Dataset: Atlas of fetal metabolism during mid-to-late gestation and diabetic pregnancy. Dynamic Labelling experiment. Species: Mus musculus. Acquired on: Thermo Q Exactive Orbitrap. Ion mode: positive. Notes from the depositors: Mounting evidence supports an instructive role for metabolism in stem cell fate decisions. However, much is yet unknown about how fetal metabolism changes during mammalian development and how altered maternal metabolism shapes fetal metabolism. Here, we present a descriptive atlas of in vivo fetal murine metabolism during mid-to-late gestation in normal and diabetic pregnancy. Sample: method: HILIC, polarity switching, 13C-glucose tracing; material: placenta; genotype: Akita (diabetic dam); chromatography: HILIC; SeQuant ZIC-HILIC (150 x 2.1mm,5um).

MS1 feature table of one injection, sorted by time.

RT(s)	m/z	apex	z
472	245.0602	1.1e4	-
472	317.0624	9.6e3	-
472	149.0261	6.1e3	-
475	276.1656	8.4e4	1
475	97.0287	8.3e4	-
475	100.0507	4.5e4	-
475	282.1173	3.9e4	-
475	134.0809	3.8e4	-
475	304.0992	3.2e4	-
475	73.0401	2.6e4	-
475	213.0151	2.1e4	-
475	112.1081	2.1e4	-
475	369.0055	2.0e4	-
475	127.0751	9.5e3	-
475	154.0528	7.4e3	-
478	136.0478	8.3e4	-
478	450.1561	6.3e4	-
478	237.9956	5.7e4	-
478	234.0243	5.5e4	-
478	189.0976	3.0e4	-
478	284.0520	2.7e4	-
478	194.0320	2.6e4	-
478	164.9296	2.4e4	-
478	214.9687	2.1e4	-
478	428.1745	2.1e4	-
478	171.0048	2.0e4	-
478	229.0873	1.7e4	-
478	195.0162	1.6e4	-
478	423.1290	1.5e4	-
478	213.0395	1.4e4	-
478	625.1124	1.3e4	-
478	374.1194	1.2e4	-
478	584.1561	1.0e4	-
478	192.9869	9.6e3	-
478	222.0965	7.3e3	-
482	652.0501	8.8e4	-
482	235.0916	8.5e4	-
482	144.0652	7.0e4	-
482	405.0077	7.0e4	-
482	168.0651	5.7e4	-
